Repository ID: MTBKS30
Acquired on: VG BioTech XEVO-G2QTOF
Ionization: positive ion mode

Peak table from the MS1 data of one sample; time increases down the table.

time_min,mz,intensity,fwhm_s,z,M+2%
0.80,994.546,3.4e2,1,-,-
0.80,742.682,3.0e2,1,-,-
0.80,878.597,2.9e2,1,-,-
0.80,740.685,5.8e2,1,-,-
0.80,528.753,4.9e2,1,-,-
0.80,1216.443,3.2e2,0,-,-
0.80,1130.480,3.9e2,0,-,-
0.80,1174.470,4.3e2,1,-,-
0.80,694.696,2.8e2,2,-,-
0.80,1250.418,2.7e2,1,-,-
0.81,545.728,5.2e2,1,-,-
0.81,963.525,4.0e2,1,-,-
0.81,1214.447,3.8e2,1,-,-
0.81,630.680,3.2e2,2,-,-
0.81,1080.504,2.9e2,1,1,-
0.81,1217.431,4.7e2,1,-,-
0.81,1004.531,5.0e2,1,-,-
0.81,358.837,4.4e2,1,-,-
0.81,656.726,3.0e2,1,-,-
0.81,1258.904,2.8e2,1,-,-
0.81,1298.389,5.3e2,1,-,-
0.81,1343.360,3.7e2,1,-,-
0.81,444.798,3.3e2,2,-,-
0.81,1125.471,2.8e2,1,-,-
0.81,997.529,2.7e2,1,-,-
0.81,1089.491,5.3e2,1,-,-
0.81,965.537,5.2e2,2,1,-
0.81,630.690,4.7e2,1,-,-
0.81,1007.520,4.5e2,1,1,-
0.81,1214.409,3.9e2,1,-,-
0.82,528.755,5.4e2,1,-,-
0.82,1049.486,4.4e2,1,-,-
0.82,1134.472,4.4e2,1,-,-
0.82,1218.427,4.0e2,1,-,-
0.82,922.544,3.9e2,2,-,-
0.82,998.531,3.9e2,1,1,-
0.82,1173.435,3.8e2,1,-,-
0.82,190.913,3.7e2,1,-,-
0.82,123.927,3.6e2,3,-,-
0.82,1082.490,3.3e2,1,-,-
0.82,1090.461,3.3e2,1,-,-
0.82,1382.358,2.9e2,1,-,-
0.82,1173.475,2.7e2,1,-,-
0.82,1091.474,6.1e2,1,1,-
0.82,965.553,4.9e2,2,-,-
0.82,1258.404,4.8e2,1,1,-
0.82,1383.344,4.5e2,1,-,-
0.82,1301.375,4.0e2,2,1,-
0.82,694.669,3.2e2,2,-,-
0.82,1376.359,3.1e2,1,-,-
0.82,610.722,3.0e2,2,-,-
0.82,1166.450,3.0e2,1,-,-
0.82,455.971,2.7e2,2,-,-
0.82,1090.485,5.8e2,2,-,-
0.82,1005.533,5.2e2,1,-,-
0.82,1468.309,5.1e2,1,1,60
0.82,545.739,5.0e2,2,-,-
0.82,1215.443,3.6e2,1,-,-
0.82,1258.378,2.9e2,1,-,-
0.82,922.567,5.7e2,2,-,-
0.82,794.640,5.2e2,1,1,-
0.82,1214.422,4.9e2,1,-,-
0.82,1089.471,4.8e2,2,-,-
0.82,1342.372,4.6e2,2,-,-
0.82,913.571,4.4e2,1,-,-
0.82,921.554,4.3e2,2,-,-
0.82,1299.379,4.2e2,2,-,-
0.82,190.910,3.8e2,1,-,-
0.82,1218.408,3.7e2,2,1,-
0.82,997.511,3.0e2,1,-,-
0.82,1131.480,6.0e2,1,-,-
0.82,1050.489,5.3e2,2,-,-
0.82,1173.453,3.8e2,1,-,-
0.82,1004.510,3.7e2,2,-,-
0.82,795.610,3.2e2,1,-,-
0.82,694.678,3.0e2,2,-,-
0.82,1217.447,2.7e2,1,-,-
0.83,921.572,4.7e2,2,-,-
0.83,778.649,3.2e2,1,-,-
0.83,1215.402,3.8e2,1,-,-
0.83,962.568,4.7e2,1,-,-
0.83,1174.436,4.6e2,2,-,-
0.83,714.657,4.2e2,1,-,-
0.83,1384.336,3.3e2,1,-,-
0.83,882.579,5.4e2,1,-,-
0.83,461.779,3.4e2,1,-,-
0.83,210.881,6.2e2,2,-,-
0.83,487.795,4.7e2,1,-,-
0.83,630.703,3.5e2,1,-,-
0.83,433.849,2.8e2,1,-,-
0.84,601.774,6.3e2,1,-,-
0.84,351.883,5.6e2,1,-,-
0.84,571.761,6.8e2,1,-,-
0.84,603.762,6.0e2,1,-,-
0.84,880.557,4.2e2,1,-,-
0.84,573.756,3.4e2,1,-,-
0.84,519.807,4.6e2,1,-,-
0.84,175.146,4.4e2,2,-,-
0.84,583.760,5.9e2,1,-,-
0.84,536.699,5.1e2,1,-,-
